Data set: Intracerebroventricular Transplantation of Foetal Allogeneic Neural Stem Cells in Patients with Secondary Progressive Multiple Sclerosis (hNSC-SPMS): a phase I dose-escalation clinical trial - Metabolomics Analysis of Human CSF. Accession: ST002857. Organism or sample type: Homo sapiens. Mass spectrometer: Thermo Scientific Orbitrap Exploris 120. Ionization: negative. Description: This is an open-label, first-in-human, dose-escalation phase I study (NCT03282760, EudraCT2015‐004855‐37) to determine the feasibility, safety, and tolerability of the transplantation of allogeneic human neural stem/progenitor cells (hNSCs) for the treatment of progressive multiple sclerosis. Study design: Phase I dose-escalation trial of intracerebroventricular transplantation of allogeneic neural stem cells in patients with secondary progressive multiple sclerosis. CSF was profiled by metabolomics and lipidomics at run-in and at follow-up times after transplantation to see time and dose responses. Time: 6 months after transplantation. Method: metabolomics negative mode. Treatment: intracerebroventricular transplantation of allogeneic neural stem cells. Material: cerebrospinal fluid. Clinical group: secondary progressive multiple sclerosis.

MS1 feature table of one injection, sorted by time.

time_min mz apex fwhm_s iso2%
2.44 506.052 2.0e5 2 -
2.44 787.052 1.9e5 3 -
2.44 168.045 1.5e5 3 -
2.44 525.041 1.5e5 1 -
2.44 389.101 1.4e5 2 -
2.44 298.051 9.4e5 2 -
2.44 317.072 7.7e5 2 -
2.44 745.118 7.2e5 2 -
2.44 389.094 5.8e5 2 -
2.44 93.001 3.6e5 3 -
2.44 300.043 3.0e5 2 -
2.44 594.376 2.5e5 2 -
2.44 551.363 1.8e5 2 -
2.44 701.539 1.6e5 4 -
2.44 808.114 1.6e5 4 -
2.44 118.016 1.2e5 4 -
2.45 823.115 1.7e5 2 -
2.45 173.025 1.6e5 1 -
2.45 539.094 5.6e5 1 -
2.45 241.039 5.2e5 3 -
2.45 533.352 5.2e5 11 -
2.45 953.122 2.3e5 3 48
2.45 317.055 2.3e5 2 -
2.46 445.353 1.3e6 3 -
2.46 573.091 9.5e5 2 -
2.46 421.309 5.3e5 3 34
2.46 483.041 3.7e5 1 -
2.46 525.059 2.7e5 2 -
2.46 586.058 2.6e5 2 -
2.46 821.116 2.4e5 5 -
2.46 598.081 1.9e5 2 -
2.46 507.085 1.9e5 1 -
2.46 433.066 1.1e6 1 20
2.46 523.062 1.0e6 2 -
2.46 228.966 6.8e5 1 -
2.46 126.905 5.9e5 4 -
2.46 523.116 5.9e5 2 -
2.46 445.085 5.7e5 2 -
2.46 575.088 5.2e5 3 21
2.46 302.005 5.2e5 1 -
2.46 303.003 4.9e5 1 -
2.46 92.022 4.6e5 1 -
2.46 503.065 4.4e5 1 -
2.46 509.101 2.7e5 2 -
2.46 583.084 1.8e5 1 -
2.46 112.999 1.1e5 5 -
2.46 731.067 1.1e6 4 59
2.46 505.052 6.7e5 4 -
2.46 857.093 4.6e5 2 101
2.46 560.039 2.7e5 2 -
2.46 167.837 2.1e5 2 -
2.46 588.342 2.0e5 8 -
2.46 224.803 1.3e5 3 -
2.46 779.517 1.1e5 4 -
2.47 607.443 7.3e5 1 -
2.47 281.173 6.0e5 1 -
2.47 673.563 5.1e5 1 -
2.47 248.080 4.3e5 6 -
2.47 433.012 3.1e5 2 -
2.47 597.081 3.0e5 3 -
2.47 507.049 2.2e5 4 -
2.47 349.055 2.1e5 8 -
2.47 932.131 1.9e5 3 -
2.47 307.194 1.8e5 8 -
2.47 677.550 1.7e5 7 -
2.47 118.918 1.5e5 4 -
2.47 535.413 1.3e5 2 -
2.47 612.331 9.6e4 5 -
2.47 143.071 7.7e4 2 -
2.47 299.259 5.7e5 2 -
2.47 351.203 4.4e5 5 -
2.47 342.178 1.6e5 5 -
2.47 275.036 1.5e5 6 -
2.47 277.184 1.3e5 3 -
2.47 957.152 7.9e4 2 -
2.48 306.201 2.6e5 7 -
2.48 118.970 7.8e4 5 -
2.48 495.318 7.5e4 4 -
2.48 433.103 1.3e6 2 18
2.48 660.027 2.5e5 1 -
2.48 391.289 1.3e5 3 -
2.48 430.103 1.3e5 2 -
2.48 171.139 1.1e5 4 -
2.48 142.020 8.4e4 6 -
2.48 367.222 7.1e4 5 -
2.49 316.057 3.5e5 2 -
2.49 659.027 3.1e5 1 -
2.49 317.055 2.8e5 2 -
2.49 785.053 2.5e5 2 -
2.49 775.202 1.9e5 2 56
2.49 426.188 1.3e5 5 -
2.49 256.236 1.2e5 6 -
2.49 66.010 1.2e5 6 -
2.49 509.010 6.5e4 1 -
2.49 114.949 6.3e4 4 -
2.49 427.067 5.4e5 2 -
2.49 375.025 3.7e5 2 -
2.49 357.068 2.6e5 1 -
2.49 127.001 2.4e5 6 -
2.49 379.050 8.7e4 1 -
2.49 779.571 8.5e4 4 -
2.49 168.989 8.2e4 5 -
2.49 693.302 6.9e4 1 -
2.50 450.093 7.0e5 2 18
2.50 463.113 1.8e5 2 -
2.50 161.914 1.3e5 8 -
2.50 871.163 1.1e5 3 -
2.50 126.936 9.8e4 6 -
2.50 83.025 9.0e4 2 -
2.50 535.135 6.5e4 2 -
2.50 71.014 6.2e4 2 -
2.50 271.228 2.3e5 2 -
2.50 269.212 1.3e5 2 -
2.50 93.021 1.4e5 9 -
2.50 377.290 1.3e5 7 -
2.50 613.076 1.2e5 2 -
2.50 520.394 8.6e4 6 -
2.50 215.033 7.6e4 5 -
2.50 538.114 6.8e4 2 -
2.50 80.002 6.3e4 3 -
2.51 391.306 1.2e6 7 -
2.51 341.174 1.1e6 7 -
2.51 366.269 7.2e5 6 -
2.51 376.297 6.8e5 18 -
2.51 510.060 6.7e5 1 -
2.51 493.070 6.6e5 1 -
2.51 445.085 6.3e5 2 -
2.51 366.223 4.4e5 6 -
2.51 579.125 4.1e5 2 32
2.51 327.094 2.6e5 1 -
2.51 451.057 2.2e5 2 -
2.51 672.149 2.1e5 3 -
2.51 306.197 1.7e5 5 -
2.51 101.024 1.4e5 6 -
2.51 945.182 1.2e5 4 -
2.51 649.052 9.8e4 1 -
2.51 870.167 9.6e4 3 -
2.51 944.185 8.8e4 3 -
2.51 565.109 8.3e4 2 -
2.51 156.991 7.9e4 5 -
2.51 955.122 6.8e4 4 -
2.51 466.310 6.0e4 3 -
2.51 357.014 9.0e5 3 19
2.51 559.039 7.4e5 1 -
2.51 561.036 3.8e5 1 -
2.51 524.062 3.5e5 1 -
2.51 487.034 3.3e5 1 -
2.51 525.201 2.4e5 7 -
2.51 525.059 2.3e5 1 -
2.51 670.121 2.2e5 2 32
2.51 723.108 2.1e5 1 58
2.51 367.215 2.1e5 7 -
2.51 705.097 1.8e5 3 -
2.51 673.150 1.5e5 2 -
2.51 523.097 1.4e5 2 -
2.51 469.292 1.3e5 6 -
2.51 405.286 1.1e5 6 -
2.51 563.249 1.0e5 4 -
2.51 563.033 1.0e5 2 -
2.51 474.388 8.8e4 6 -
2.51 671.350 6.7e4 2 -
2.52 259.119 2.7e5 1 -
2.52 277.130 2.1e5 1 -
2.52 248.582 1.1e5 6 -
2.52 349.169 8.5e4 1 -
2.52 263.202 7.8e5 1 -
2.52 555.482 7.6e5 1 -
2.52 633.058 3.0e5 2 65
2.52 299.202 2.7e5 1 -
2.52 536.381 2.4e5 5 -
2.52 341.270 2.2e5 1 -
2.52 593.497 2.0e5 1 -
2.52 417.322 1.9e5 6 -
2.52 307.189 1.6e5 1 -
2.52 629.497 1.6e5 1 -
2.52 699.578 1.2e5 1 -
2.52 600.110 1.1e5 2 -
2.52 156.912 9.8e4 6 -
2.52 321.174 9.7e4 1 -
2.52 277.033 8.8e4 5 -
2.53 134.895 6.3e5 8 -
2.53 597.081 5.6e5 1 -
2.53 343.171 3.9e5 8 -
2.53 669.120 3.6e5 2 -
2.53 633.459 1.6e5 2 -
2.53 707.095 1.4e5 2 -
2.53 129.056 1.4e5 7 -
2.53 127.897 9.7e4 6 -
2.53 706.097 9.6e4 4 -
2.53 266.151 7.8e4 3 -
2.53 600.078 6.5e4 1 -
2.53 223.798 6.4e4 3 -
2.53 573.091 2.1e5 2 84
2.53 326.188 2.1e5 3 -
2.53 426.187 1.2e5 4 -
2.53 614.358 1.1e5 7 -
2.53 809.044 8.9e4 1 -
2.53 593.122 8.8e4 5 -
2.53 403.325 6.8e4 4 -
2.53 387.294 6.4e4 4 -
2.54 417.341 5.5e5 6 -
2.54 103.040 1.7e5 7 -
2.54 805.104 1.6e5 4 -
2.54 329.288 1.3e5 6 -
2.54 277.051 1.1e5 4 -
2.54 159.066 7.7e4 4 -
2.54 221.800 7.4e4 5 -
2.54 596.102 1.0e5 2 -
2.54 227.202 1.0e5 3 -
2.54 281.249 1.0e5 5 -
2.54 677.449 7.7e4 2 -
2.54 377.299 7.6e4 6 -
2.55 575.070 1.1e6 1 58
2.55 557.060 1.0e6 1 53
2.55 347.244 7.5e5 1 -
2.55 662.056 6.5e5 1 28
2.55 659.081 6.3e5 1 37
2.55 567.088 5.6e5 1 -
2.55 602.089 4.3e5 1 29
2.55 716.996 1.8e5 1 -
2.55 509.010 1.7e5 1 -
2.55 485.271 8.0e4 6 -
2.55 71.014 7.9e4 3 -
2.55 545.210 7.8e4 2 -
2.55 669.299 7.8e4 5 -
2.55 213.186 1.1e6 1 -
2.55 315.058 3.7e5 1 -
2.55 543.482 3.7e5 1 -
2.55 575.175 2.7e5 1 -
2.55 309.174 1.3e5 3 -
2.55 535.403 1.1e5 5 -
2.55 138.860 9.4e4 7 -
2.55 135.042 8.6e4 6 -
2.55 194.906 7.9e4 4 -
2.55 539.326 7.6e4 5 -
2.55 221.121 4.1e5 6 -
2.55 659.027 3.3e5 2 39
2.55 309.084 1.1e5 1 -
2.55 597.099 8.3e4 2 -
2.55 749.077 7.9e4 1 -
2.55 687.578 7.1e4 1 -
2.56 510.060 8.6e5 1 16
2.56 487.034 4.3e5 2 -
2.56 525.058 3.7e5 1 -
2.56 785.054 2.2e5 2 -
2.56 787.051 2.2e5 2 -
2.56 652.087 2.1e5 1 -
2.56 676.107 1.9e5 1 -
2.56 160.937 6.4e4 2 -
2.56 226.007 3.1e5 2 -
2.56 227.005 2.2e5 1 -
2.57 553.109 1.1e6 1 -
2.57 451.040 5.2e5 1 -
2.57 377.004 4.4e5 1 -
2.58 226.062 1.1e6 1 -
2.58 227.022 1.0e6 1 -
2.58 211.046 8.7e5 1 -
2.58 74.991 8.4e5 1 -
2.58 150.009 8.2e5 2 -
2.58 74.990 6.3e5 2 -
2.58 299.099 6.0e5 1 -
2.58 285.065 5.9e5 1 -
2.58 359.048 4.3e5 2 -
2.58 118.933 4.3e5 3 -
2.58 301.023 3.9e5 2 -
2.58 374.045 3.3e5 3 -
2.58 91.021 9.3e5 1 -
2.58 931.131 5.5e5 6 -
2.58 300.026 5.2e5 2 -
2.58 465.307 4.2e5 2 -
2.58 469.283 3.9e5 2 -
2.58 103.004 2.8e5 2 -
2.58 99.926 2.3e5 2 -
2.58 594.376 2.1e5 2 -
2.58 115.040 2.0e5 2 -
2.59 236.096 3.9e5 2 -
2.59 180.034 2.1e5 6 -
2.59 585.528 1.8e5 3 -
2.59 893.156 1.3e6 5 72
2.59 543.482 1.1e6 1 -
2.59 676.108 7.6e5 1 -
2.59 297.153 5.7e5 11 -
2.59 595.102 5.2e5 2 -
2.59 297.244 4.7e5 2 -
2.59 898.184 4.7e5 1 -
2.59 930.133 4.0e5 6 -
2.59 897.185 3.9e5 2 -
2.59 945.183 2.9e5 1 -
2.59 611.329 2.7e5 2 -
2.59 589.336 1.9e5 2 -
2.59 587.339 6.5e5 2 -
2.59 611.383 3.7e5 2 -
2.59 896.184 3.3e5 2 -
2.59 536.381 2.7e5 1 -
2.59 93.020 1.5e5 3 -
2.60 248.080 3.7e5 12 -
2.60 441.263 2.6e5 2 -
2.60 934.128 1.2e5 2 -
2.60 94.925 8.4e4 2 -
2.60 809.133 5.2e5 5 -
2.60 929.133 3.9e5 6 -
2.60 519.104 3.7e5 3 22
2.60 932.131 3.0e5 5 -
2.60 525.201 2.3e5 3 -
2.60 645.131 2.1e5 1 -
2.60 375.025 2.0e5 3 -
2.60 721.147 1.7e5 3 -
2.60 307.194 1.5e5 1 -
2.60 647.127 1.5e5 1 -
2.60 461.349 1.4e5 2 -
2.60 160.038 1.4e5 4 -
2.60 375.042 1.3e5 2 -
2.60 215.033 9.8e4 1 -
2.60 353.200 8.7e4 2 -
2.60 954.123 7.9e4 2 -
2.61 709.056 1.6e5 1 -
2.61 535.403 9.3e4 5 -
2.61 970.203 7.9e4 1 -
2.61 201.957 7.5e4 3 -
2.61 807.103 7.2e4 2 -
2.61 557.059 6.8e4 1 -
2.61 121.016 6.4e4 3 -
2.61 445.085 1.2e6 1 -
2.61 513.088 6.6e5 1 49
2.61 537.132 3.7e5 1 -
2.61 387.061 3.6e5 1 -
2.61 655.422 3.4e5 1 -
2.61 477.111 2.0e5 1 -
2.61 540.107 1.5e5 1 -
2.61 377.290 1.2e5 9 -
2.61 357.050 1.1e5 2 -
2.61 275.036 8.8e4 5 -
2.61 786.054 8.7e4 2 -
2.61 520.393 6.1e4 3 -
2.62 357.014 5.2e5 2 -
2.62 659.027 2.5e5 1 -
2.62 691.399 1.7e5 1 -
2.62 306.201 1.2e5 3 -
2.62 785.053 1.1e5 2 -
2.62 127.897 9.9e4 11 -
2.62 787.052 9.4e4 2 -
2.62 672.046 9.3e4 1 -
2.62 793.142 7.6e4 3 -
2.62 451.058 6.8e4 3 -
2.62 573.091 1.2e6 2 59
2.62 647.110 1.1e6 1 58
2.62 372.065 8.4e5 1 -
2.62 373.063 7.1e5 1 -
2.62 389.077 5.7e5 1 -
2.62 600.110 3.6e5 2 -
2.62 674.128 3.2e5 2 -
2.62 507.085 1.9e5 2 -
2.62 577.084 1.5e5 2 -
2.62 671.045 1.3e5 1 -
2.62 898.153 1.2e5 3 -
2.62 377.299 9.4e4 2 -
2.63 391.019 5.7e5 2 -
2.63 748.134 5.7e5 4 -
2.63 861.075 4.6e5 4 50
2.63 167.020 2.7e5 1 -
2.63 277.217 2.0e5 1 -
2.63 318.980 1.1e5 1 -
2.63 535.098 1.1e5 1 -
2.63 261.985 9.7e4 5 -
2.63 616.105 7.4e5 2 25
2.63 789.144 6.1e5 4 -
2.63 803.107 5.2e5 5 -
2.63 449.044 5.0e5 2 32
2.63 676.108 4.5e5 2 37
2.63 804.107 4.4e5 6 -
2.63 791.143 3.4e5 4 -
2.63 553.109 2.9e5 2 44
2.63 581.104 1.7e5 2 -
2.63 377.004 1.6e5 2 -
2.63 525.077 1.3e5 2 -
2.63 825.143 1.2e5 2 -
2.63 467.052 1.1e5 1 -
2.63 509.065 9.7e4 2 -
2.63 135.895 8.0e4 4 -
2.63 786.144 7.2e4 4 -
2.63 959.151 7.0e4 3 -
2.64 725.087 1.2e6 1 75
2.64 595.102 4.0e5 2 -
2.64 672.100 3.6e5 2 -
2.64 597.100 1.8e5 2 -
2.64 93.021 1.6e5 2 -
2.64 451.023 1.4e5 1 -
2.64 433.012 1.1e5 1 -
2.64 809.044 8.6e4 3 -
2.64 655.086 7.7e4 2 -
2.64 731.048 7.0e4 1 -
2.64 671.268 3.7e5 1 -
2.64 68.996 3.7e5 20 -
2.64 613.076 2.9e5 2 -
2.64 681.296 2.3e5 1 -
2.64 649.053 2.1e5 2 75
2.64 753.226 2.0e5 2 -
2.64 698.286 1.7e5 1 -
2.64 673.264 1.5e5 1 -
2.64 790.145 4.2e5 4 -
